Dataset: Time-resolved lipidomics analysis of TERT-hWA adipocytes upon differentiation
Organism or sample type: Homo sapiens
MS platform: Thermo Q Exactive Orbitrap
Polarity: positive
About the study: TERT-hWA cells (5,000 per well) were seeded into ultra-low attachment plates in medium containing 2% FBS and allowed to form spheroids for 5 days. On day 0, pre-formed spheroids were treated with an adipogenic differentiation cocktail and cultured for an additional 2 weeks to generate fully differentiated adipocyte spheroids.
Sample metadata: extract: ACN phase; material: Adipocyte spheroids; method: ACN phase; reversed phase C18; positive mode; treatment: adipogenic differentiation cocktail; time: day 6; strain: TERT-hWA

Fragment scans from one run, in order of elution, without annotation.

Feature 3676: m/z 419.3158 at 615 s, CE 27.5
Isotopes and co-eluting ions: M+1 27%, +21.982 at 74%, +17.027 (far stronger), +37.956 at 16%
(57.071, 50) (66.075, 54) (66.077, 13) (71.086, 100) (71.951, 6) (85.102, 62) (97.007, 21) (107.967, 7) (147.998, 7) (149.024, 68) (152.956, 7) (164.921, 14) (167.035, 12) (191.071, 11) (209.081, 8) (307.308, 7) (329.961, 6)

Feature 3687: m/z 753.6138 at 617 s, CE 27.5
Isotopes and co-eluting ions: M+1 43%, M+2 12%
(86.097, 4) (184.074, 100)

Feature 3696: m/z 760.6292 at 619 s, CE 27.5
(86.097, 10) (146.982, 3) (184.074, 100) (185.077, 23) (186.078, 8) (216.923, 6) (226.952, 10) (577.564, 22) (701.557, 9)

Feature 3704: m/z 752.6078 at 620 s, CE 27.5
(86.097, 4) (184.074, 100)

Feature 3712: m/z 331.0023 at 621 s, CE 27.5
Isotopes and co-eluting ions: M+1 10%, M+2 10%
(80.949, 4) (97.006, 3) (97.009, 3) (98.985, 100) (159.042, 21) (174.992, 8) (176.990, 10) (215.083, 3) (216.087, 2)

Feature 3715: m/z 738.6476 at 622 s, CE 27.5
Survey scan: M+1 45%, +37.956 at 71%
(86.097, 5) (184.074, 100)

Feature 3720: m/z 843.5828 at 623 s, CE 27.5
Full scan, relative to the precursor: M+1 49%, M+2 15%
(71.074, 2) (86.097, 35) (146.982, 100) (207.040, 4) (474.298, 4) (570.548, 30) (592.530, 83) (716.523, 42) (775.596, 34)

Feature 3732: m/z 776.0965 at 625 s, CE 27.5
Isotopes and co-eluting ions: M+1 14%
(71.074, 2) (71.086, 2) (86.097, 30) (95.086, 3) (146.982, 100) (147.985, 2) (207.040, 4) (474.298, 3) (570.548, 17) (571.552, 10) (592.530, 32) (593.534, 19) (716.523, 8) (717.526, 5)

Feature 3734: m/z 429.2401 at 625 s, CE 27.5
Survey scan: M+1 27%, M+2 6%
(80.949, 20) (94.956, 16) (97.005, 33) (97.009, 100) (102.128, 23) (164.921, 38) (171.006, 18) (224.876, 21) (228.741, 30) (232.909, 21) (301.142, 17) (305.784, 17) (335.337, 17) (403.449, 17)

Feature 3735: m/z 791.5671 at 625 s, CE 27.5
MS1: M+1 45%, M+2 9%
(57.071, 3) (65.963, 19) (71.074, 4) (86.097, 47) (97.008, 6) (146.982, 12) (162.956, 100) (184.074, 13) (570.548, 11) (592.528, 4) (608.502, 3) (732.497, 16) (791.566, 3)

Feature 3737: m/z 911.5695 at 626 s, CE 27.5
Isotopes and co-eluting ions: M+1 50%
(71.074, 3) (86.097, 35) (97.007, 5) (146.982, 100) (164.993, 3) (207.040, 7) (474.298, 4) (570.548, 35) (592.530, 94) (593.532, 4) (716.459, 2) (716.523, 50) (775.596, 54) (776.597, 5)

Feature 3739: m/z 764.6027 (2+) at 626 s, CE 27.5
(146.982, 23) (184.074, 100) (185.077, 2) (570.548, 8) (571.471, 4) (592.530, 23) (593.534, 4) (695.463, 2) (716.522, 13) (717.526, 3) (753.613, 4) (775.597, 14) (776.599, 3)

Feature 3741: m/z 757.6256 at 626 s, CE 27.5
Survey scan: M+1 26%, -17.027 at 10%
(86.097, 7) (87.100, 2) (146.982, 4) (184.074, 100) (185.077, 40) (186.078, 39) (187.081, 10)

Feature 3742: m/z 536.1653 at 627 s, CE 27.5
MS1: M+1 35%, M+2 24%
(91.058, 17) (93.058, 5) (97.006, 15) (97.009, 11) (133.105, 6) (155.162, 5) (167.056, 34) (180.027, 7) (188.107, 6) (203.827, 5) (209.103, 7) (239.096, 6) (250.069, 5) (281.051, 12) (299.062, 100) (330.833, 6) (341.109, 13) (344.977, 14) (359.030, 16) (359.120, 7) (395.465, 6) (398.972, 6) (415.037, 17) (424.205, 6) (453.793, 6)

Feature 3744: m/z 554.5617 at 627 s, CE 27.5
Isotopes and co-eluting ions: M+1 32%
(78.948, 15) (91.058, 21) (97.007, 59) (97.061, 17) (223.064, 42) (253.265, 60) (254.249, 100) (271.275, 61) (281.295, 71) (282.279, 94) (299.306, 72) (355.070, 64) (509.503, 47) (544.886, 19)

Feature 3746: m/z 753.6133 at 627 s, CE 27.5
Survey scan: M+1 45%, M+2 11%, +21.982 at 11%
(86.097, 5) (184.074, 100)

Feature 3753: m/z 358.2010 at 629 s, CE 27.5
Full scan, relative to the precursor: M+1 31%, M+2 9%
(91.055, 100) (97.007, 76) (108.872, 14) (149.023, 37) (159.021, 25) (164.921, 54) (215.084, 60) (222.880, 25) (313.108, 18) (315.281, 16) (349.751, 16)

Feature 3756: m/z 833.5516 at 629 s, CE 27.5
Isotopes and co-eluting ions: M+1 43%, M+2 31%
(71.074, 4) (81.071, 2) (85.102, 2) (86.097, 34) (95.086, 2) (97.005, 3) (97.009, 5) (146.982, 100) (184.074, 4) (207.040, 4) (474.295, 3) (570.548, 35) (592.530, 84) (650.519, 8) (716.522, 54) (775.530, 2) (775.596, 49)

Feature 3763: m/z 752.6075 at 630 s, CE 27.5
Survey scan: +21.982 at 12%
(86.097, 5) (184.074, 100)

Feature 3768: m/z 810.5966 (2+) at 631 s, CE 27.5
(146.982, 4) (184.074, 100) (185.077, 2) (592.531, 3) (593.533, 2) (716.524, 2) (775.596, 3) (776.601, 3)

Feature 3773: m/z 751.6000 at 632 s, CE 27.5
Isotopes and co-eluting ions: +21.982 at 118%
(86.097, 4) (184.074, 100)

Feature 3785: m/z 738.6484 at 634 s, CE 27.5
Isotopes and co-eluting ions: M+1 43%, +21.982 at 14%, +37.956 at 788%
(86.097, 5) (184.074, 100)

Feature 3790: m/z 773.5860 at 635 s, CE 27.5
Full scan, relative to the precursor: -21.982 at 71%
(86.097, 6) (97.008, 2) (146.982, 6) (184.074, 100) (185.077, 13) (226.952, 4) (590.516, 2)

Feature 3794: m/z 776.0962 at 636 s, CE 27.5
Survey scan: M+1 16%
(57.071, 2) (71.074, 3) (71.086, 2) (86.097, 31) (95.086, 3) (146.982, 100) (207.040, 4) (474.298, 3) (570.548, 17) (571.552, 8) (592.530, 31) (593.534, 17) (716.523, 8) (717.526, 5)

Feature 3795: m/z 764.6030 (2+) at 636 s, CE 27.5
(125.000, 2) (146.982, 23) (184.074, 100) (185.077, 2) (570.548, 7) (592.530, 21) (593.534, 4) (716.523, 12) (717.525, 3) (753.616, 4) (775.596, 14) (776.600, 3)

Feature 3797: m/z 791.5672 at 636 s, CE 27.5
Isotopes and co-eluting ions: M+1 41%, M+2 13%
(57.071, 3) (71.074, 3) (71.086, 3) (81.071, 3) (86.097, 46) (95.086, 4) (97.007, 3) (97.102, 3) (109.102, 2) (146.982, 9) (162.956, 100) (184.074, 3) (570.549, 9) (592.530, 3) (606.555, 16) (732.496, 20) (791.568, 3)

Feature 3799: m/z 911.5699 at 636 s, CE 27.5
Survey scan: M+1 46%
(71.074, 2) (86.097, 35) (97.008, 4) (146.982, 100) (207.040, 3) (474.297, 4) (570.548, 31) (592.530, 86) (593.533, 3) (716.523, 48) (775.596, 58)

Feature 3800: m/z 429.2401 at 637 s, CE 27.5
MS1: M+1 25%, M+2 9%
(57.082, 28) (60.030, 33) (79.982, 26) (97.007, 100) (98.920, 24) (118.884, 27) (143.857, 26) (158.044, 28) (164.921, 96) (169.014, 28) (171.097, 27) (180.029, 31) (224.877, 75) (231.080, 25) (232.908, 58) (265.083, 30) (301.142, 44) (354.759, 31) (371.912, 28)

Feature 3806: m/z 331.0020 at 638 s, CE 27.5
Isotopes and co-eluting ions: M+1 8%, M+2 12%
(80.948, 3) (97.006, 7) (97.009, 4) (98.985, 100) (100.989, 4) (116.995, 3) (159.042, 26) (174.992, 6) (176.990, 16) (215.083, 4) (216.087, 2) (228.936, 3)

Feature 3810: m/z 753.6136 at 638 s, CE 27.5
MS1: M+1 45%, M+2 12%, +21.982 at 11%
(86.097, 4) (184.074, 100)

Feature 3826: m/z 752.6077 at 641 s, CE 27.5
(86.097, 5) (184.074, 100)

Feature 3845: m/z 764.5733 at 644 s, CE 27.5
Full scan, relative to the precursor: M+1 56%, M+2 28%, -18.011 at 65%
(60.082, 5) (102.128, 100) (184.074, 4)

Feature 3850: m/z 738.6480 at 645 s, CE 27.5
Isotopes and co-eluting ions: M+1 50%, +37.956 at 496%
(74.097, 13) (86.097, 5) (97.007, 3) (184.074, 100)

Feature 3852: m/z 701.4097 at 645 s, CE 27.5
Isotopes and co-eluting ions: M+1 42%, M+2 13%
(73.080, 2) (77.934, 4) (93.090, 3) (95.086, 3) (97.008, 7) (111.048, 3) (123.874, 3) (146.982, 4) (177.112, 2) (184.074, 7) (187.890, 2) (214.047, 2) (218.920, 3) (226.951, 4) (267.182, 3) (280.334, 3) (311.259, 6) (312.262, 4) (389.037, 3) (458.307, 3) (482.514, 3) (637.131, 3) (701.411, 100)

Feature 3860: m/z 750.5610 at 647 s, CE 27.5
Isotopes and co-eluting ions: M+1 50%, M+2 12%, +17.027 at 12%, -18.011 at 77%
(88.076, 4) (88.113, 100) (387.290, 4)

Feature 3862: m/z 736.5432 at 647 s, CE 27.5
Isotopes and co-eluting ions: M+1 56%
(74.097, 100) (495.267, 2) (551.330, 2)

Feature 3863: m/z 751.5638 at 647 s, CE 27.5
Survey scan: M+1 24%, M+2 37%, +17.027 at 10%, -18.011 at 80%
(72.082, 6) (88.076, 3) (88.113, 100) (89.108, 7) (89.116, 12) (184.074, 19)

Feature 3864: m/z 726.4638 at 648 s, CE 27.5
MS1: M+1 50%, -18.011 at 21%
(67.055, 2) (81.071, 3) (86.097, 2) (95.086, 3) (97.006, 3) (97.009, 2) (119.086, 2) (226.952, 3) (362.277, 4) (365.265, 2) (543.495, 2) (685.437, 100) (726.465, 3)

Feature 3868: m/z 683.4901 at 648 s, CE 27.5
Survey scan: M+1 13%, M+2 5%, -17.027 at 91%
(52.907, 5) (57.071, 6) (65.069, 5) (97.006, 24) (120.121, 5) (216.923, 8) (226.952, 8) (239.813, 5) (240.907, 5) (280.990, 5) (314.674, 5) (361.117, 6) (440.208, 10) (441.209, 9) (442.211, 9) (496.269, 35) (497.274, 89) (498.276, 100) (552.333, 13) (553.336, 57) (554.338, 94) (558.333, 8) (609.399, 20) (610.402, 50) (614.393, 9) (666.464, 17) (670.455, 9)

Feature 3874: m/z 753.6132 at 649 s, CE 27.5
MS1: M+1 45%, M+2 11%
(86.097, 4) (184.074, 100)

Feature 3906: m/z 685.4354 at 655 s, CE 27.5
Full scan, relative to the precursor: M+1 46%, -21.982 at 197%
(685.314, 1) (685.437, 100) (685.535, 1) (685.560, 1)

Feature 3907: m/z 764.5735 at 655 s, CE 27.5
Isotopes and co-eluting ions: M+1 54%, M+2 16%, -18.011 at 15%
(60.082, 5) (102.128, 100)

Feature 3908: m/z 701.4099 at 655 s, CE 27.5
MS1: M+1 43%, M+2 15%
(77.935, 4) (90.977, 2) (97.006, 4) (97.009, 2) (119.097, 1) (156.929, 1) (161.124, 2) (184.074, 2) (216.923, 2) (218.920, 2) (226.952, 3) (289.768, 2) (310.950, 2) (311.259, 2) (312.262, 2) (334.360, 2) (399.403, 1) (445.230, 2) (463.480, 2) (701.411, 100)

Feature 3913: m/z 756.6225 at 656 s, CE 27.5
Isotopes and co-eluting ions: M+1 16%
(86.097, 6) (97.008, 3) (125.000, 2) (184.074, 100) (185.077, 32) (186.078, 24) (187.081, 3)

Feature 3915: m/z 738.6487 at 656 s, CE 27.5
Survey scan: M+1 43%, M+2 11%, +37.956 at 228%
(74.097, 15) (86.097, 4) (184.074, 100)

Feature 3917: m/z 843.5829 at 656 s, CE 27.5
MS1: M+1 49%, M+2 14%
(83.086, 2) (86.097, 32) (95.086, 2) (97.006, 2) (97.009, 2) (146.982, 100) (188.009, 3) (207.039, 4) (474.297, 4) (570.548, 34) (592.530, 95) (716.523, 43) (775.528, 2) (775.597, 39)

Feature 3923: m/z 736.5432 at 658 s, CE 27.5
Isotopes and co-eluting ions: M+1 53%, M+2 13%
(74.097, 100) (184.074, 2) (495.267, 3) (551.329, 2)

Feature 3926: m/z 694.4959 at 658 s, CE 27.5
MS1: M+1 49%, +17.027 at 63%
(55.030, 4) (57.071, 3) (60.898, 2) (82.903, 2) (90.977, 3) (97.007, 15) (158.964, 4) (184.074, 3) (185.077, 2) (218.920, 11) (226.952, 17) (228.843, 4) (309.279, 11) (311.294, 12) (439.204, 15) (495.267, 93) (551.330, 100) (555.323, 6) (607.392, 45) (611.387, 9) (659.427, 2) (663.454, 16) (667.447, 8)

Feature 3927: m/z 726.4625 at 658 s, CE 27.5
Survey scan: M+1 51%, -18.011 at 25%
(71.086, 2) (81.071, 2) (97.008, 13) (158.964, 3) (159.075, 2) (164.203, 2) (216.923, 2) (226.951, 4) (336.906, 2) (337.274, 4) (371.423, 2) (372.148, 2) (373.046, 3) (425.342, 2) (464.309, 2) (507.598, 3) (513.055, 2) (543.495, 3) (552.522, 2) (685.437, 100) (685.495, 2) (726.462, 3)

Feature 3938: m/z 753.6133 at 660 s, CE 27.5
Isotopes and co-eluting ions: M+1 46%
(86.097, 5) (184.074, 100)

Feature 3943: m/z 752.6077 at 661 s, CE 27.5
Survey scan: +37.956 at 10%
(86.097, 4) (88.113, 3) (184.074, 100)
